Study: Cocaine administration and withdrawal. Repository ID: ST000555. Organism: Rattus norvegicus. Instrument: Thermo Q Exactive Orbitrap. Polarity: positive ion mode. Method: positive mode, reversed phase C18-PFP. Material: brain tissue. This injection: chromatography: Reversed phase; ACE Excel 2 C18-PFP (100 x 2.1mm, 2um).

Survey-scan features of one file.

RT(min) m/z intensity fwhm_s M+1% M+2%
5.09 86.6 6.0e4 6 - -
5.09 245.2 5.4e4 4 - -
5.09 347.2 5.2e4 3 - -
5.09 326.3 4.0e4 3 - -
5.09 348.2 3.5e4 4 - -
5.09 523.2 3.4e4 2 - -
5.09 211.1 2.8e4 33 - -
5.10 244.1 6.2e4 4 - -
5.11 251.2 4.8e4 6 - -
5.11 228.2 3.3e4 7 - -
5.12 243.2 4.3e4 5 - -
5.12 216.2 3.8e4 18 - -
5.12 328.2 2.7e4 10 - -
5.13 265.2 5.6e4 4 - -
5.13 242.4 5.3e4 3 - -
5.13 259.2 3.7e4 3 - -
5.13 621.5 3.7e4 4 - -
5.13 276.1 3.7e4 5 - -
5.13 616.3 2.7e4 2 - -
5.13 354.3 1.1e5 2 36 -
5.13 359.3 9.2e4 2 - -
5.13 236.2 4.5e4 4 - -
5.13 344.0 4.3e4 3 - -
5.13 428.4 4.3e4 3 - -
5.13 327.3 3.9e4 5 - -
5.13 345.2 3.1e4 6 - -
5.13 213.1 2.7e4 23 - -
5.13 287.2 2.7e4 11 - -
5.14 383.1 7.0e4 2 - -
5.14 288.1 3.9e4 7 - -
5.14 233.2 3.8e4 6 - -
5.14 669.3 3.7e4 2 - -
5.14 378.0 3.6e4 3 - -
5.14 595.3 3.5e4 3 - -
5.14 322.4 3.0e4 4 - -
5.15 377.3 3.9e4 3 - -
5.15 646.9 3.7e4 3 53 -
5.15 297.2 5.2e4 6 - -
5.15 466.2 4.2e4 3 - -
5.15 471.3 3.6e4 3 - -
5.15 650.8 3.3e4 2 - -
5.15 575.4 3.1e4 3 - -
5.16 331.4 7.9e4 3 - -
5.16 235.2 7.2e4 2 - -
5.16 320.1 6.0e4 3 36 -
5.16 574.2 3.2e4 2 - -
5.17 612.3 1.1e5 2 57 24
5.17 617.6 3.1e4 3 - -
5.17 415.1 2.9e4 5 - -
5.17 198.1 1.0e5 28 - -
5.17 426.2 1.0e5 2 34 -
5.17 341.9 7.3e4 3 - -
5.17 642.2 7.2e4 3 34 -
5.17 534.0 4.6e4 3 - -
5.17 611.5 4.0e4 4 - -
5.17 249.2 3.5e4 9 - -
5.17 440.7 3.1e4 2 - -
5.17 431.3 2.8e4 5 - -
5.18 281.2 4.2e4 10 - -
5.18 456.5 3.0e4 2 - -
5.18 425.5 2.7e4 5 - -
5.19 200.9 1.1e5 26 - -
5.19 105.1 7.9e4 19 - -
5.19 298.1 4.5e4 3 - -
5.19 533.7 3.0e4 3 50 -
5.19 603.4 2.6e4 5 - -
5.20 193.1 3.3e4 12 - -
5.20 282.1 2.8e4 3 - -
5.20 314.1 7.6e4 3 - -
5.20 283.2 5.6e4 3 - -
5.20 160.3 4.3e4 24 - -
5.20 269.1 3.7e4 20 - -
5.20 88.2 3.3e4 19 - -
5.20 365.2 3.0e4 6 - -
5.21 284.0 8.8e4 2 - -
5.21 285.1 4.4e4 2 - -
5.21 319.3 3.6e4 4 - -
5.22 268.2 5.2e4 3 - -
5.22 461.3 9.0e4 3 39 -
5.22 465.2 3.1e4 7 - -
5.23 289.0 1.1e5 3 - -
5.23 419.9 6.1e4 3 42 -
5.23 463.3 5.4e4 3 - -
5.23 445.3 5.3e4 3 37 -
5.23 429.4 4.1e4 3 - -
5.23 464.4 3.3e4 5 - -
5.23 465.4 3.0e4 3 - -
5.23 442.3 2.8e4 4 - -
5.24 313.1 1.1e5 4 - -
5.24 450.2 6.3e4 3 - -
5.24 392.3 3.8e4 4 - -
5.24 451.1 3.6e4 3 - -
5.24 422.2 3.4e4 6 - -
5.24 492.0 3.2e4 4 - -
5.24 613.8 2.9e4 6 - -
5.24 406.3 2.9e4 5 - -
5.24 389.1 2.7e4 2 - -
5.25 288.2 6.9e4 8 - -
5.25 646.2 6.0e4 2 - -
5.25 564.3 3.5e4 4 - -
5.25 423.2 2.7e4 16 - -
5.25 272.1 9.5e4 3 - -
5.25 299.3 5.9e4 3 - -
5.25 271.3 4.5e4 4 - -
5.26 278.4 5.7e4 3 - -
5.26 338.0 5.5e4 2 - -
5.26 538.2 4.9e4 2 - -
5.26 306.2 4.1e4 7 - -
5.26 274.2 4.1e4 7 - -
5.26 387.3 2.9e4 2 - -
5.26 585.4 2.8e4 5 - -
5.26 558.3 2.7e4 3 52 -
5.27 167.1 8.8e4 6 - -
5.27 617.9 3.7e4 3 - -
5.27 282.6 3.7e4 6 - -
5.27 603.5 3.1e4 3 - -
5.27 191.2 6.5e4 7 - -
5.27 399.3 4.2e4 4 - -
5.27 619.2 3.2e4 2 - -
5.29 340.3 3.6e4 4 - -
5.29 345.2 3.2e4 5 - -
5.29 523.7 2.8e4 5 - -
5.30 377.7 5.7e4 3 - -
5.30 522.7 4.0e4 3 - -
5.30 357.3 3.7e4 5 - -
5.30 256.2 3.7e4 6 - -
5.31 295.2 6.4e4 4 - -
5.31 257.0 5.3e4 6 - -
5.31 273.2 4.2e4 6 - -
5.31 192.2 3.6e4 7 - -
5.31 371.3 3.5e4 7 - -
5.31 661.4 3.4e4 4 - -
5.31 308.2 3.3e4 10 - -
5.31 669.2 3.3e4 6 - -
5.31 388.0 3.2e4 2 - -
5.31 171.2 3.1e4 6 - -
5.31 719.2 3.1e4 2 - -
5.31 349.2 3.0e4 7 - -
5.31 432.0 3.0e4 2 - -
5.31 358.2 2.9e4 6 - -
5.31 352.3 2.8e4 4 - -
5.31 692.3 2.6e4 11 - -
5.31 348.0 2.6e4 6 - -
5.32 671.6 4.0e4 3 - -
5.32 252.2 3.2e4 3 - -
5.32 268.7 3.0e4 7 - -
5.32 264.1 2.9e4 5 - -
5.32 402.2 2.6e4 7 - -
5.33 550.8 8.0e4 3 46 -
5.33 104.3 5.7e4 7 - -
5.33 445.3 4.2e4 5 - -
5.33 538.5 2.7e4 2 - -
5.33 101.2 1.1e5 22 - -
5.33 304.1 9.2e4 2 - -
5.33 200.1 7.2e4 21 - -
5.33 312.2 5.1e4 2 - -
5.33 899.5 4.8e4 6 - -
5.33 300.2 4.4e4 7 - -
5.33 293.2 4.3e4 3 - -
5.33 287.2 4.1e4 3 - -
5.33 315.1 3.9e4 3 - -
5.33 309.3 3.6e4 3 - -
5.33 484.3 3.4e4 3 - -
5.33 479.4 3.2e4 1 - -
5.33 609.4 3.2e4 6 - -
5.33 396.3 3.2e4 6 - -
5.33 465.2 3.1e4 3 - -
5.33 443.4 2.8e4 6 - -
5.33 489.4 2.8e4 4 - -
5.33 346.1 2.7e4 4 - -
5.34 444.3 5.6e4 3 - -
5.34 289.3 4.6e4 7 - -
5.34 405.4 3.6e4 2 - -
5.34 356.1 3.4e4 2 - -
5.34 620.6 3.2e4 4 - -
5.34 532.4 3.2e4 4 - -
5.34 576.7 3.1e4 3 - -
5.34 672.5 2.6e4 7 - -
5.34 537.6 3.8e4 6 - -
5.35 542.3 7.3e4 2 40 -
5.35 517.3 3.0e4 7 - -
5.36 245.2 9.6e4 3 - -
5.36 534.2 9.2e4 2 - -
5.36 521.5 7.5e4 3 - -
5.36 497.2 6.1e4 3 - -
5.36 255.1 5.7e4 3 - -
5.36 500.3 5.2e4 2 - -
5.36 564.1 5.0e4 3 - -
5.36 501.3 4.8e4 3 - -
5.36 228.4 4.6e4 3 - -
5.36 237.0 4.4e4 3 - -
5.36 439.6 4.3e4 3 - -
5.36 548.2 3.9e4 3 - -
5.36 565.2 3.6e4 2 - -
5.36 255.8 3.6e4 3 - -
5.36 460.8 3.4e4 3 - -
5.36 470.0 3.3e4 6 - -
5.36 496.5 3.1e4 3 - -
5.36 549.0 2.7e4 4 - -
5.36 236.4 1.2e5 3 - -
5.36 535.3 1.1e5 2 40 -
5.36 244.1 1.1e5 2 - -
5.36 254.2 9.0e4 3 - -
5.36 464.3 5.5e4 4 - -
5.36 471.4 5.4e4 2 27 -
5.36 495.1 4.6e4 2 - -
5.36 550.1 4.5e4 2 - -
5.36 246.2 4.3e4 4 - -
5.36 541.4 3.2e4 11 - -
5.37 518.5 4.3e4 4 - -
5.37 288.9 3.7e4 3 - -
5.38 491.3 3.0e4 11 - -
5.38 612.5 2.8e4 4 - -
5.38 476.2 2.7e4 5 - -
5.39 373.3 3.8e4 3 - -
5.39 301.1 3.6e4 4 - -
5.39 599.6 2.9e4 6 - -
5.39 200.2 3.8e4 5 - -
5.39 302.1 3.1e4 4 - -
5.40 494.2 9.6e4 4 36 -
5.40 516.4 4.2e4 4 - -
5.40 300.3 4.1e4 6 - -
5.41 180.3 8.5e4 4 - -
5.41 318.1 7.9e4 4 - -
5.41 640.4 4.6e4 3 - -
5.41 474.3 3.1e4 4 - -
5.41 722.6 3.0e4 4 - -
5.41 664.5 2.9e4 6 - -
5.41 323.4 2.9e4 5 - -
5.42 714.3 6.1e4 2 53 -
5.42 467.4 3.2e4 5 - -
5.42 629.9 3.1e4 3 - -
5.42 766.5 3.1e4 2 - -
5.42 499.5 3.0e4 6 - -
5.42 239.2 3.0e4 5 - -
5.42 552.4 2.7e4 4 - -
5.42 544.4 9.5e4 2 57 -
5.42 590.5 6.7e4 3 - -
5.42 634.4 6.6e4 3 55 -
5.42 679.4 4.7e4 3 - -
5.42 680.5 4.6e4 3 - -
5.42 591.4 4.6e4 3 - -
5.42 639.5 4.4e4 4 - -
5.42 596.5 4.3e4 3 - -
5.42 449.6 4.2e4 2 - -
5.42 663.4 4.1e4 3 - -
5.42 498.4 4.0e4 3 - -
5.42 683.4 3.4e4 3 - -
5.42 327.3 3.4e4 3 - -
5.42 322.2 3.4e4 3 - -
5.42 586.2 3.0e4 4 - -
5.42 557.5 2.7e4 3 - -
5.43 546.4 6.6e4 3 - -
5.43 463.4 6.1e4 3 - -
5.43 283.1 4.8e4 6 - -
5.43 415.4 4.4e4 4 - -
5.43 419.4 4.3e4 3 - -
5.43 551.5 4.3e4 3 - -
5.43 547.5 4.2e4 4 48 -
5.43 414.2 4.1e4 4 - -
5.43 454.3 3.9e4 3 - -
5.43 459.5 3.6e4 6 - -
5.43 410.3 2.9e4 3 - -
5.43 486.4 2.8e4 3 - -
5.43 366.3 2.8e4 4 - -
5.44 502.4 9.1e4 3 50 -
5.44 458.4 6.6e4 3 - -
5.44 592.4 3.5e4 4 - -
5.44 501.6 2.9e4 5 - -
5.44 520.5 7.9e4 3 - -
5.44 399.4 7.6e4 3 - -
5.44 400.4 3.9e4 2 - -
5.44 620.5 3.1e4 5 - -
5.44 629.5 3.1e4 2 - -
5.45 478.3 1.1e5 2 33 -
5.45 264.4 1.1e5 2 29 -
5.45 569.2 8.2e4 2 - -
5.45 570.4 4.9e4 3 - -
5.45 393.6 4.2e4 2 - -
5.45 622.3 4.1e4 2 50 -
5.45 377.2 3.8e4 3 - -
5.45 644.4 3.6e4 4 - -
5.45 511.6 3.4e4 3 - -
5.46 280.3 1.1e5 3 - -
5.46 272.4 1.1e5 2 - -
5.46 605.5 9.8e4 2 58 -
5.46 607.3 9.1e4 2 - -
5.46 282.2 7.8e4 3 - -
5.46 273.1 4.4e4 4 - -
5.46 268.4 3.6e4 6 - -
5.46 589.5 3.4e4 4 - -
5.46 573.3 3.3e4 5 - -
5.46 613.6 3.1e4 12 - -
5.47 526.4 7.1e4 2 - -
5.47 566.2 6.5e4 4 34 -
5.47 469.4 5.1e4 2 - -
5.47 636.2 4.6e4 3 49 -
5.47 291.1 3.5e4 3 - -
5.47 624.1 2.7e4 14 - -
5.47 353.3 4.8e4 2 - -
5.47 540.1 2.8e4 6 - -
5.48 430.4 2.8e4 5 - -
5.49 385.3 3.5e4 4 - -
5.49 299.2 3.2e4 2 - -
5.49 294.2 3.0e4 3 - -
5.49 429.5 2.9e4 9 - -
5.49 328.5 2.6e4 4 - -
5.49 200.2 4.9e4 5 - -
5.49 256.9 4.6e4 4 - -
5.49 897.8 2.9e4 3 - -
5.49 718.4 2.8e4 20 - -
5.49 168.2 2.7e4 24 - -
5.49 692.0 2.7e4 4 - -
5.50 345.3 3.7e4 4 - -
5.50 641.7 3.4e4 2 - -
5.50 273.9 2.7e4 2 - -
5.51 351.3 6.7e4 2 39 -
5.51 425.4 3.8e4 5 - -
5.51 420.2 3.5e4 4 - -
5.51 329.2 3.4e4 4 - -
5.51 449.3 2.7e4 6 - -
5.52 332.1 9.1e4 3 - -
5.52 642.3 6.9e4 4 - -
5.52 297.3 4.1e4 2 - -
5.52 187.1 4.0e4 4 - -
5.52 337.3 4.0e4 3 - -
5.52 424.4 3.2e4 3 - -
5.52 315.0 8.5e4 3 - -
5.52 379.3 6.3e4 3 - -
5.52 330.1 5.3e4 10 - -
5.52 282.6 4.4e4 1 - -
5.52 380.3 4.3e4 2 - -
5.52 202.2 3.6e4 4 - -
5.52 160.3 3.5e4 10 - -
5.52 336.3 3.4e4 3 - -
5.52 292.2 3.2e4 3 - -
5.52 413.4 3.1e4 12 - -
5.52 274.5 3.1e4 6 - -
5.52 95.5 2.9e4 3 - -
5.52 591.6 2.8e4 2 - -
5.53 96.1 1.2e5 4 - -
5.53 395.5 8.7e4 3 - -
5.53 680.3 4.8e4 4 70 -
5.53 678.4 3.9e4 3 - -
5.53 443.5 3.7e4 14 - -
5.54 308.4 6.8e4 3 - -
5.54 679.3 4.2e4 2 - -
5.54 309.3 3.8e4 3 - -
5.54 652.6 2.7e4 4 - -
5.54 584.0 2.7e4 14 - -
5.55 325.3 1.1e5 3 - -
5.55 502.4 1.1e5 3 41 -
5.55 300.4 9.5e4 3 - -
5.55 317.4 9.1e4 2 - -
5.55 316.2 8.1e4 3 - -
5.55 677.7 7.6e4 2 - -
5.55 641.4 7.4e4 3 - -
5.55 544.4 5.1e4 3 - -
5.55 318.3 5.0e4 2 - -
5.55 638.2 4.6e4 3 - -
5.55 604.5 3.7e4 8 - -
5.55 583.4 3.3e4 3 - -
5.55 303.3 3.3e4 4 - -
5.55 717.5 2.9e4 20 - -
5.55 270.5 2.8e4 3 - -
5.55 959.1 2.8e4 2 - -
5.55 656.5 2.7e4 8 - -
5.55 660.3 2.7e4 3 - -
5.55 355.2 6.2e4 3 - -
5.55 326.6 4.5e4 3 - -
5.55 356.3 3.3e4 5 - -
5.55 656.2 2.8e4 10 - -
5.56 377.4 1.1e5 2 - -
5.56 371.6 6.6e4 3 - -
5.57 301.3 8.7e4 2 - -
5.57 422.2 7.0e4 2 42 -
5.57 427.3 5.0e4 3 - -
5.57 297.3 3.9e4 4 - -
5.57 334.5 3.3e4 2 - -
5.57 296.2 8.5e4 2 - -
5.57 335.3 5.9e4 3 - -
5.57 333.3 4.5e4 3 - -
5.57 641.9 4.4e4 4 - -
5.57 368.4 2.6e4 2 - -
5.58 271.3 3.6e4 2 - -
5.58 313.3 2.8e4 17 - -
5.59 283.0 4.7e4 4 - -
5.59 461.4 4.2e4 4 - -
5.59 449.6 4.0e4 3 - -
5.60 456.3 5.6e4 3 - -
5.60 593.7 4.2e4 3 - -
5.61 897.9 6.1e4 5 - -
5.61 398.2 5.2e4 3 - -
5.61 340.3 2.7e4 7 - -
5.62 346.1 9.1e4 3 - -
5.62 351.3 7.5e4 2 - -
5.62 368.8 4.9e4 4 - -
5.62 552.6 4.5e4 3 - -
5.62 566.3 3.9e4 4 - -
5.62 479.1 3.8e4 11 - -
